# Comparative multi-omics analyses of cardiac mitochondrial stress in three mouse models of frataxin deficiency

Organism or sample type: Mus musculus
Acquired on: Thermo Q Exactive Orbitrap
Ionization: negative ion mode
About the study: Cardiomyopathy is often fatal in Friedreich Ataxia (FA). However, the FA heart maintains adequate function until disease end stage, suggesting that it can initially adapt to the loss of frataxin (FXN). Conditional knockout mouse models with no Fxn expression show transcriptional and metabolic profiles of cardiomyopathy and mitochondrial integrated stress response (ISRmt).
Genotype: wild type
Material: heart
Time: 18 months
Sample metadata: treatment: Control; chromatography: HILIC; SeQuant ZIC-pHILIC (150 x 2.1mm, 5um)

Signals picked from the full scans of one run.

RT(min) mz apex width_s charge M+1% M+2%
10.28 151.017 5.0e4 7 - - -
10.28 298.023 4.5e4 7 - - -
10.28 401.946 4.2e4 6 - - -
10.28 146.013 2.3e4 11 - - -
10.30 294.993 2.0e5 19 - - -
10.30 370.057 1.8e5 10 - - -
10.30 293.997 6.5e4 6 - - -
10.30 179.014 5.9e4 25 - - -
10.30 156.998 5.6e4 28 - - -
10.30 99.020 5.4e4 134 - - -
10.30 334.991 3.6e4 8 - - -
10.30 316.981 3.0e4 7 - - -
10.30 320.092 2.4e4 5 - - -
10.30 128.010 2.3e4 5 - - -
10.30 118.005 2.1e4 6 - - -
10.32 155.071 3.3e4 22 - - -
10.32 76.012 2.9e4 11 - - -
10.34 136.891 4.0e4 6 - - -
10.36 223.932 5.1e4 7 - - -
10.36 168.024 5.0e4 5 - - -
10.38 106.981 1.4e5 7 - - -
10.38 182.032 6.9e4 19 - - -
10.40 130.087 2.8e5 489 - - -
10.40 279.053 1.2e5 8 - - -
10.40 812.088 1.0e5 11 - - -
10.40 253.022 1.0e5 11 - - -
10.40 248.917 9.1e4 11 - - -
10.40 877.094 7.7e4 11 - - -
10.40 125.965 6.0e4 7 - - -
10.40 266.019 5.7e4 20 - - -
10.42 89.026 1.1e5 6 - - -
10.44 122.025 2.1e5 70 - - -
10.44 93.973 9.8e4 14 - - -
10.44 124.343 9.8e4 9 - - -
10.44 127.040 9.8e4 28 - - -
10.44 937.103 5.3e4 16 - - -
10.46 936.602 2.1e5 14 1 76 48
10.46 253.013 1.6e5 9 - - -
10.46 123.672 1.3e5 12 - - -
10.46 503.043 1.2e5 6 - - -
10.46 81.953 1.1e5 12 - - -
10.46 260.044 1.1e5 8 - - -
10.46 110.036 1.0e5 5 - - -
10.46 999.609 9.4e4 7 - - -
10.46 878.089 9.3e4 5 - - -
10.46 875.594 8.4e4 12 - - -
10.46 109.006 5.2e4 7 - - -
10.46 83.234 5.0e4 7 - - -
10.46 83.233 2.8e4 7 - - -
10.46 97.125 2.5e4 9 - - -
10.48 106.981 1.6e5 8 - - -
10.48 73.029 1.6e5 138 - - -
10.48 811.588 1.4e5 16 - - -
10.48 205.071 3.9e4 20 - - -
10.50 128.007 1.9e5 12 - - -
10.50 133.052 9.7e4 25 - - -
10.52 145.107 2.6e5 12 - - -
10.52 874.595 1.8e5 13 - - -
10.52 330.047 1.2e5 29 - - -
10.52 938.101 8.1e4 14 - - -
10.52 254.034 7.6e4 9 - - -
10.54 812.585 8.5e4 11 - - -
10.54 115.921 7.2e4 8 - - -
10.54 239.003 7.2e4 34 - - -
10.56 394.102 2.0e5 8 - - -
10.56 466.123 1.0e5 9 - - -
10.56 107.025 8.9e4 6 - - -
10.56 216.013 6.2e4 64 - - -
10.56 217.003 5.3e4 20 - - -
10.56 311.037 4.9e4 5 - - -
10.58 214.048 2.9e5 9 - - -
10.58 107.996 2.4e5 859 - - -
10.58 283.029 1.1e5 7 - - -
10.58 101.072 9.9e4 9 - - -
10.58 182.986 9.7e4 6 - - -
10.58 200.997 9.0e4 9 - - -
10.58 156.066 8.4e4 124 - - -
10.58 127.003 7.8e4 54 - - -
10.58 896.076 6.2e4 7 - - -
10.58 304.071 6.0e4 7 - - -
10.58 125.024 5.8e4 92 - - -
10.58 131.071 5.5e4 46 - - -
10.60 140.986 1.0e5 19 - - -
10.60 239.140 8.5e4 22 - - -
10.60 136.991 7.2e4 88 - - -
10.60 207.044 6.7e4 10 - - -
10.60 215.056 6.4e4 32 - - -
10.60 121.039 6.2e4 17 - - -
10.60 244.987 5.0e4 11 - - -
10.60 108.045 3.8e4 19 - - -
10.62 521.033 2.7e5 7 - - -
10.62 415.103 2.4e5 10 1 14 -
10.62 313.113 2.0e5 8 - - -
10.62 378.097 1.9e5 10 - - -
10.62 503.112 1.4e5 7 - - -
10.62 103.004 1.1e5 33 - - -
10.62 646.048 1.0e5 8 - - -
10.62 167.043 8.5e4 6 - - -
10.62 771.062 7.7e4 8 - - -
10.62 396.018 7.6e4 6 - - -
10.62 808.118 6.5e4 11 - - -
10.62 316.980 5.5e4 18 - - -
10.62 97.041 4.7e4 19 - - -
10.62 243.038 3.5e4 8 - - -
10.62 134.025 3.3e4 10 - - -
10.62 773.059 3.3e4 5 - - -
10.62 164.072 3.1e4 21 - - -
10.64 272.089 1.8e5 8 - - -
10.64 286.978 1.0e5 8 - - -
10.64 288.120 9.6e4 10 - - -
10.64 335.095 8.6e4 15 - - -
10.64 228.099 7.3e4 6 - - -
10.64 543.016 7.2e4 7 - - -
10.64 413.135 4.9e4 6 - - -
10.64 460.109 4.4e4 5 - - -
10.64 654.086 4.3e4 5 - - -
10.64 482.192 3.9e4 7 - - -
10.64 356.150 3.7e4 6 - - -
10.64 139.999 3.6e4 18 - - -
10.64 279.077 3.6e4 10 - - -
10.64 150.000 3.6e4 11 - - -
10.64 122.033 3.3e4 18 - - -
10.64 113.049 3.1e4 11 - - -
10.64 396.006 3.1e4 5 - - -
10.64 182.046 3.1e4 11 - - -
10.64 113.061 3.0e4 16 - - -
10.64 371.974 2.4e4 7 - - -
10.66 181.038 2.9e5 10 - - -
10.66 418.001 1.4e5 7 - - -
10.66 433.113 1.0e5 10 - - -
10.66 183.035 9.6e4 10 - - -
10.66 290.088 9.3e4 8 - - -
10.66 439.055 8.6e4 6 - - -
10.66 529.071 8.4e4 5 - - -
10.66 116.929 7.2e4 12 - - -
10.66 101.036 3.8e4 23 - - -
10.66 254.015 3.2e4 6 - - -
10.66 149.010 3.0e4 13 - - -
10.66 99.045 3.0e4 11 - - -
10.66 149.988 2.7e4 10 - - -
10.66 243.087 2.6e4 10 - - -
10.66 89.007 2.5e4 7 - - -
10.66 632.104 2.5e4 6 - - -
10.66 291.027 2.5e4 11 - - -
10.66 115.051 2.5e4 11 - - -
10.66 417.060 2.4e4 6 - - -
10.66 523.030 2.3e4 6 - - -
10.68 173.082 2.5e5 11 - - -
10.68 122.976 2.1e5 21 - - -
10.68 203.020 1.5e5 6 - - -
10.68 319.027 1.2e5 7 - - -
10.68 94.980 1.2e5 17 - - -
10.68 205.017 5.3e4 6 - - -
10.68 138.971 5.1e4 27 - - -
10.68 489.193 4.5e4 7 - - -
10.68 494.058 3.9e4 7 - - -
10.68 202.026 3.1e4 15 - - -
10.68 109.029 2.9e4 8 - - -
10.68 244.010 2.6e4 12 - - -
10.68 145.087 2.6e4 7 - - -
10.68 271.105 2.2e4 5 - - -
10.70 324.016 8.7e4 13 - - -
10.70 235.953 7.2e4 6 - - -
10.70 326.065 6.4e4 9 - - -
10.70 299.969 5.7e4 7 - - -
10.70 350.017 5.2e4 6 - - -
10.70 328.962 5.1e4 6 - - -
10.70 375.950 4.6e4 5 - - -
10.70 235.990 4.4e4 9 - - -
10.70 456.086 4.3e4 9 - - -
10.70 166.018 4.1e4 19 - - -
10.70 406.120 3.5e4 7 - - -
10.70 345.998 3.5e4 5 - - -
10.70 314.995 3.1e4 6 - - -
10.70 102.028 2.9e4 12 - - -
10.70 166.014 2.6e4 13 - - -
10.72 194.906 2.2e5 9 - - -
10.72 432.129 2.0e5 9 - - -
10.72 183.963 1.3e5 9 - - -
10.72 291.044 7.9e4 9 - - -
10.72 458.073 6.7e4 10 - - -
10.72 156.998 5.6e4 16 - - -
10.72 406.902 4.0e4 9 - - -
10.72 195.906 3.5e4 7 - - -
10.72 403.146 2.8e4 6 - - -
10.72 119.030 2.5e4 7 - - -
10.74 312.999 2.0e5 11 - - -
10.74 455.108 9.6e4 7 - - -
10.74 284.941 9.4e4 7 - - -
10.74 372.970 7.3e4 10 - - -
10.74 305.011 7.0e4 5 - - -
10.74 278.043 4.2e4 5 - - -
10.74 112.972 4.0e4 6 - - -
10.74 334.992 3.7e4 9 - - -
10.74 100.961 3.2e4 17 - - -
10.76 115.004 1.9e5 21 - - -
10.76 809.097 1.1e5 9 1 32 -
10.76 127.999 1.1e5 56 - - -
10.76 189.005 1.1e5 7 - - -
10.76 210.044 6.4e4 11 - - -
10.76 131.050 5.8e4 6 - - -
10.76 131.041 5.8e4 6 - - -
10.76 350.114 5.5e4 7 - - -
10.76 150.001 4.0e4 23 - - -
10.76 912.131 3.9e4 6 - - -
10.76 126.905 3.2e4 9 - - -
10.76 345.088 3.1e4 9 - - -
10.76 119.039 3.1e4 23 - - -
10.76 112.988 2.9e4 5 - - -
10.76 124.991 2.9e4 12 - - -
10.76 114.039 2.8e4 9 - - -
10.78 140.072 2.2e5 38 - - -
10.78 133.014 1.7e5 39 - - -
10.78 137.987 1.2e5 19 - - -
10.78 390.981 8.1e4 7 - - -
10.78 293.997 8.1e4 16 - - -
10.78 210.983 4.0e4 11 - - -
10.78 128.010 3.5e4 15 - - -
10.78 116.983 3.0e4 9 - - -
10.78 177.048 2.3e4 10 - - -
10.80 159.041 1.6e5 30 - - -
10.80 184.061 1.6e5 40 - - -
10.80 300.039 1.6e5 34 - - -
10.80 208.986 1.1e5 26 - - -
10.80 132.900 7.0e4 19 - - -
10.80 354.956 5.2e4 7 - - -
10.80 216.993 4.6e4 19 - - -
10.80 134.865 4.2e4 9 - - -
10.80 204.033 3.4e4 7 - - -
10.80 115.023 2.7e4 10 - - -
10.82 132.954 2.8e5 16 - - -
10.82 144.030 2.8e5 26 - - -
10.82 276.978 2.7e5 9 - - -
10.82 226.012 1.5e5 19 - - -
10.82 135.895 1.1e5 22 - - -
10.82 721.063 8.7e4 17 - - -
10.82 206.030 7.7e4 18 - - -
10.82 112.015 5.3e4 35 - - -
10.82 425.049 5.2e4 6 - - -
10.82 214.012 5.1e4 17 - - -
10.82 423.051 5.0e4 5 - - -
10.82 132.030 4.8e4 27 - - -
10.82 258.968 4.6e4 6 - - -
10.82 204.015 4.3e4 23 - - -
10.82 169.834 4.2e4 6 - - -
10.82 305.099 4.0e4 6 - - -
10.82 154.026 3.8e4 34 - - -
10.82 216.087 3.4e4 23 - - -
10.84 167.023 2.0e5 12 - - -
10.84 201.077 1.7e5 8 - - -
10.84 207.015 1.3e5 16 - - -
10.84 264.109 1.3e5 12 - - -
10.84 189.077 9.6e4 19 - - -
10.84 245.114 9.3e4 8 - - -
10.84 203.092 9.0e4 10 - - -
10.84 160.061 8.3e4 11 - - -
10.84 132.043 8.0e4 12 - - -
10.84 118.918 7.8e4 27 - - -
10.84 162.041 6.1e4 21 - - -
10.84 205.046 5.8e4 10 - - -
10.84 228.009 5.8e4 17 - - -
10.84 174.041 5.1e4 28 - - -
10.84 217.083 4.6e4 18 - - -
10.86 73.570 2.3e5 12 - - -
10.86 166.975 2.3e5 17 - - -
10.86 275.054 2.2e5 11 - - -
10.86 258.065 1.5e5 8 - - -
10.86 542.069 1.4e5 7 - - -
10.86 244.023 1.2e5 11 - - -
10.86 215.033 1.2e5 11 - - -
10.86 73.569 1.0e5 12 - - -
10.86 116.972 9.3e4 24 - - -
10.86 321.049 8.9e4 7 - - -
10.86 343.091 8.9e4 18 - - -
10.86 347.075 8.2e4 10 - - -
10.86 317.064 7.5e4 10 - - -
10.86 158.082 7.5e4 453 - - -
10.86 260.089 7.1e4 8 - - -
10.86 302.082 6.4e4 8 - - -
10.86 130.015 5.9e4 29 - - -
10.86 273.109 5.5e4 7 - - -
10.86 300.085 5.2e4 6 - - -
10.86 425.569 4.8e4 16 - - -
10.86 217.030 4.6e4 8 - - -
10.86 238.128 4.3e4 10 - - -
10.86 73.681 4.2e4 10 - - -
10.86 140.046 3.6e4 55 - - -
10.86 432.117 3.3e4 5 - - -
10.86 210.972 3.0e4 5 - - -
10.88 231.098 3.0e5 18 - - -
10.88 161.057 2.6e5 7 - - -
10.88 174.947 1.8e5 8 - - -
10.88 116.046 1.8e5 7 - - -
10.88 94.990 1.5e5 12 - - -
10.88 172.958 1.2e5 12 - - -
10.88 152.023 1.1e5 6 - - -
10.88 188.093 1.0e5 12 - - -
10.88 174.964 8.9e4 5 - - -
10.88 426.022 7.5e4 7 - - -
10.88 166.039 6.6e4 7 - - -
10.88 288.909 6.4e4 10 - - -
10.88 242.103 6.3e4 13 - - -
10.88 184.986 5.7e4 17 - - -
10.88 136.964 4.9e4 16 - - -
10.88 320.092 4.5e4 8 - - -
10.88 270.065 4.4e4 6 - - -
10.88 246.020 3.9e4 8 - - -
10.88 154.993 3.8e4 11 - - -
10.88 182.022 3.6e4 5 - - -
10.88 874.109 3.1e4 6 - - -
10.90 246.057 2.8e5 15 - - -
10.90 130.062 1.9e5 10 - - -
10.90 77.567 1.7e5 11 - - -
10.90 132.946 1.5e5 7 - - -
10.90 176.056 1.4e5 15 - - -
10.90 469.123 1.2e5 7 - - -
10.90 248.054 1.1e5 12 - - -
10.90 169.098 1.1e5 10 - - -
10.90 190.036 1.0e5 19 - - -
10.90 286.912 1.0e5 10 - - -
10.90 152.996 9.8e4 12 - - -
10.90 362.103 7.6e4 10 - - -
10.90 77.566 7.4e4 11 - - -
10.90 212.928 7.2e4 19 - - -
10.90 134.943 7.2e4 6 - - -
10.90 198.054 6.6e4 6 - - -
10.90 243.098 5.7e4 13 - - -
10.90 140.976 5.5e4 5 - - -
10.90 118.969 4.9e4 16 - - -
10.90 171.041 4.7e4 8 - - -
10.90 246.978 4.4e4 5 - - -
10.90 213.017 4.4e4 8 - - -
10.90 77.789 4.1e4 8 - - -
10.90 203.031 3.9e4 15 - - -
10.90 293.176 3.9e4 11 - - -
10.90 171.139 3.8e4 54 - - -
10.90 347.103 3.6e4 7 - - -
10.90 77.679 3.3e4 5 - - -
10.90 185.012 3.0e4 7 - - -
10.90 169.062 2.9e4 49 - - -
10.92 148.061 3.0e5 8 - - -
10.92 92.928 2.8e5 13 - - -
10.92 229.083 2.7e5 10 - - -
10.92 209.934 2.6e5 12 1 16 39
10.92 94.925 1.8e5 16 - - -
10.92 877.157 1.6e5 8 - - -
10.92 154.869 1.2e5 12 - - -
10.92 324.123 1.1e5 8 - - -
10.92 142.009 9.9e4 7 - - -
10.92 252.941 7.7e4 7 - - -
10.92 558.064 7.6e4 8 - - -
10.92 311.038 7.4e4 13 - - -
10.92 300.120 7.2e4 13 - - -
10.92 147.041 7.0e4 7 - - -
10.92 601.078 6.5e4 7 - - -
10.92 183.006 6.1e4 17 - - -
10.92 198.954 6.0e4 6 - - -
10.92 665.111 5.3e4 12 - - -
10.92 195.976 4.8e4 6 - - -
10.92 142.973 4.6e4 5 - - -
10.92 210.034 4.5e4 21 - - -
10.92 314.136 4.4e4 7 - - -
10.92 155.065 3.6e4 10 - - -
10.92 244.998 3.3e4 5 - - -
10.92 172.001 3.3e4 28 - - -
10.92 178.051 3.3e4 41 - - -
10.92 131.024 3.0e4 11 - - -
10.92 344.093 3.0e4 8 - - -
10.92 191.010 2.9e4 27 - - -
10.94 237.124 2.9e5 13 - - -
10.94 140.012 2.6e5 6 - - -
10.94 152.872 1.7e5 12 - - -
10.94 72.009 1.4e5 8 - - -
10.94 273.101 1.3e5 12 - - -
10.94 421.035 1.1e5 11 - - -
10.94 154.975 1.1e5 12 - - -
10.94 423.033 9.1e4 11 - - -
10.94 305.064 7.6e4 13 - - -
10.94 344.146 7.3e4 8 - - -
10.94 678.096 7.0e4 8 - - -
10.94 139.007 6.7e4 19 - - -
10.94 417.180 6.5e4 13 - - -
10.94 125.001 6.1e4 6 - - -
10.94 282.065 5.3e4 8 - - -
10.94 339.063 5.0e4 10 - - -
10.94 229.072 4.6e4 15 - - -
10.94 159.030 4.5e4 54 - - -
10.94 330.919 4.3e4 19 - - -
10.94 196.986 4.1e4 13 - - -
10.94 155.035 4.0e4 40 - - -
10.94 128.010 3.7e4 41 - - -
10.94 149.034 2.7e4 12 - - -
10.96 214.996 1.4e5 19 - - -
10.96 299.025 7.7e4 15 - - -
10.96 272.007 6.7e4 7 - - -
10.96 357.142 6.1e4 13 - - -
10.96 212.883 5.7e4 11 - - -
10.96 130.999 5.5e4 18 - - -
10.96 389.999 5.2e4 5 - - -
10.96 160.025 4.9e4 27 - - -
